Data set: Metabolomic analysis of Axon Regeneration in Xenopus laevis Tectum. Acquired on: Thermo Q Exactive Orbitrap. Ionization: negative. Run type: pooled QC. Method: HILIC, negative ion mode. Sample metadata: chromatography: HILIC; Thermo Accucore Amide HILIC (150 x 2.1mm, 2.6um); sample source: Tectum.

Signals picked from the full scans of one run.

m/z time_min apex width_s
194.9882 4.08 3.7e4 24
128.9320 4.08 2.6e4 28
132.8689 4.08 1.4e4 15
262.9763 4.08 1.4e4 12
362.9700 4.08 1.3e4 7
245.9888 4.08 7.2e3 7
125.8993 4.09 1.1e5 7
177.8441 4.09 1.0e5 3
189.9312 4.09 9.9e4 7
197.8118 4.09 9.4e4 5
125.8982 4.09 7.0e4 6
215.1381 4.09 6.8e4 7
180.9725 4.09 6.7e4 3
328.1284 4.09 6.1e4 7
156.0560 4.09 5.9e4 6
199.7997 4.09 5.8e4 7
209.0614 4.09 5.7e4 4
228.9940 4.09 5.6e4 7
179.9023 4.09 5.5e4 6
165.8358 4.09 5.0e4 4
421.2273 4.09 5.0e4 8
314.1128 4.09 4.7e4 7
206.0126 4.09 4.6e4 6
238.0932 4.09 4.5e4 4
174.9555 4.09 4.3e4 6
293.0897 4.09 4.2e4 3
171.8704 4.09 4.1e4 4
256.8222 4.09 3.9e4 13
253.8269 4.09 3.8e4 13
423.2075 4.09 3.6e4 5
258.8193 4.09 3.5e4 8
131.9906 4.09 3.5e4 3
126.9349 4.09 3.4e4 8
336.0783 4.09 3.4e4 7
182.9881 4.09 3.3e4 5
135.0303 4.09 3.2e4 6
145.9409 4.09 2.9e4 5
105.9593 4.09 2.8e4 10
298.0968 4.09 2.5e4 7
162.9022 4.09 2.5e4 6
261.8134 4.09 2.5e4 4
352.0731 4.09 2.5e4 7
181.8994 4.09 2.4e4 4
118.9297 4.09 2.4e4 3
108.9009 4.09 2.3e4 9
287.0783 4.09 2.3e4 4
191.0002 4.09 2.2e4 6
118.0037 4.09 2.1e4 7
321.1032 4.09 2.0e4 7
135.0749 4.09 2.0e4 6
594.3228 4.09 2.0e4 12
395.1762 4.09 2.0e4 4
119.9460 4.09 1.8e4 6
104.9528 4.09 1.8e4 3
318.0875 4.09 1.6e4 7
368.0843 4.09 1.5e4 6
90.9989 4.09 1.5e4 8
182.0220 4.09 1.5e4 17
308.1718 4.09 1.4e4 6
300.0316 4.09 1.4e4 9
145.0498 4.09 1.4e4 8
556.3182 4.09 1.3e4 7
309.1018 4.09 1.3e4 9
91.0067 4.09 1.2e4 8
87.7103 4.09 1.2e4 12
168.8748 4.09 1.2e4 8
184.8861 4.09 1.1e4 8
176.0421 4.09 1.1e4 3
312.9733 4.09 1.1e4 9
192.0510 4.09 1.1e4 7
213.9826 4.09 9.5e3 7
117.0196 4.09 9.5e3 16
90.9963 4.09 9.3e3 9
158.0716 4.09 8.9e3 12
226.9783 4.09 7.8e3 8
87.7089 4.09 7.6e3 7
179.8414 4.11 1.0e5 3
199.7996 4.11 1.0e5 13
223.8494 4.11 8.3e4 4
386.0752 4.11 6.5e4 10
169.8734 4.11 6.1e4 3
163.8463 4.11 5.9e4 5
129.9935 4.11 5.3e4 5
248.9607 4.11 4.5e4 7
146.9378 4.11 4.4e4 7
126.8801 4.11 4.4e4 8
197.8165 4.11 3.8e4 5
204.9437 4.11 3.1e4 16
151.0254 4.11 2.7e4 8
197.7976 4.11 2.7e4 6
195.8009 4.11 2.5e4 4
197.8815 4.11 2.5e4 8
195.8837 4.11 2.4e4 10
231.0711 4.11 2.4e4 7
148.9494 4.11 2.2e4 5
129.9749 4.11 1.9e4 12
211.0584 4.11 1.8e4 24
299.8665 4.11 1.8e4 13
297.8694 4.11 1.7e4 19
245.9475 4.11 1.6e4 20
220.0998 4.11 1.5e4 14
134.0463 4.11 1.4e4 10
131.0352 4.11 1.4e4 27
382.1581 4.11 1.3e4 9
194.9149 4.11 1.3e4 8
260.8164 4.11 1.0e4 8
129.0548 4.11 1.0e4 9
115.0026 4.11 8.8e3 10
224.0773 4.16 4.9e4 13
127.8963 4.16 3.3e4 17
107.9847 4.16 2.6e4 15
197.8360 4.16 2.5e4 13
103.0138 4.16 2.3e4 17
195.8391 4.16 2.2e4 12
439.6847 4.16 1.8e4 8
75.0075 4.16 1.5e4 12
259.0013 4.16 7.3e3 13
441.6817 4.18 2.1e4 8
443.6789 4.18 1.6e4 6
194.1028 4.20 4.0e4 4
197.7993 4.20 2.9e4 17
218.8170 4.20 2.6e4 10
110.9989 4.20 1.8e4 15
135.0302 4.20 1.6e4 7
172.1111 4.20 1.5e4 14
197.8467 4.20 1.1e4 9
172.0917 4.23 8.5e4 8
181.8367 4.23 4.9e4 7
195.8045 4.23 4.9e4 24
179.8397 4.23 4.6e4 15
92.9268 4.23 4.5e4 25
87.7171 4.23 2.7e4 7
135.0190 4.23 2.6e4 7
789.4301 4.23 2.5e4 16
89.0234 4.23 2.3e4 7
114.0163 4.23 2.0e4 8
121.0033 4.23 1.9e4 12
87.7147 4.23 1.7e4 8
87.7129 4.23 1.6e4 10
87.7136 4.23 1.4e4 26
368.0845 4.23 1.2e4 7
178.9766 4.25 6.7e4 4
789.4500 4.25 1.8e4 9
87.7169 4.25 1.6e4 15
91.8758 4.25 1.4e4 14
87.7195 4.25 1.2e4 4
105.0182 4.30 1.0e5 7
187.8606 4.30 8.8e4 5
157.8623 4.30 8.3e4 6
169.8733 4.30 8.0e4 7
499.7238 4.30 7.7e4 4
211.8306 4.30 7.7e4 5
180.9725 4.30 7.4e4 7
497.7268 4.30 6.3e4 4
126.8801 4.30 6.2e4 5
215.8684 4.30 5.9e4 5
231.9316 4.30 5.7e4 9
208.8369 4.30 5.7e4 7
159.8594 4.30 5.5e4 7
171.8704 4.30 5.3e4 4
217.8654 4.30 5.2e4 10
139.0011 4.30 5.2e4 8
146.9378 4.30 5.1e4 8
265.8512 4.30 4.8e4 7
248.9605 4.30 4.6e4 15
165.8434 4.30 4.0e4 4
501.7208 4.30 4.0e4 8
128.8771 4.30 3.8e4 5
136.9089 4.30 3.8e4 13
220.8141 4.30 3.4e4 16
495.7300 4.30 3.4e4 7
174.8643 4.30 3.2e4 13
181.8385 4.30 3.1e4 9
125.8721 4.30 3.0e4 6
503.7179 4.30 2.8e4 7
208.0592 4.30 2.7e4 10
127.8691 4.30 2.6e4 19
225.7957 4.30 2.4e4 7
594.3227 4.30 1.4e4 4
225.8972 4.36 1.1e4 7
80.9730 4.37 3.0e4 8
199.8354 4.37 1.5e4 5
87.7142 4.37 1.5e4 7
569.2722 4.37 1.3e4 9
201.8634 4.37 1.3e4 7
87.7096 4.37 1.2e4 4
91.6338 4.37 9.0e3 6
135.9119 4.41 1.1e4 8
293.1768 4.41 6.0e3 9
203.8440 4.43 1.0e5 4
179.8414 4.43 1.0e5 4
236.0959 4.43 9.8e4 4
197.8136 4.43 9.2e4 4
180.8990 4.43 9.0e4 4
163.8462 4.43 8.6e4 4
125.8992 4.43 7.7e4 4
161.8491 4.43 7.2e4 4
125.8981 4.43 6.5e4 4
162.8355 4.43 6.1e4 7
211.8305 4.43 6.0e4 5
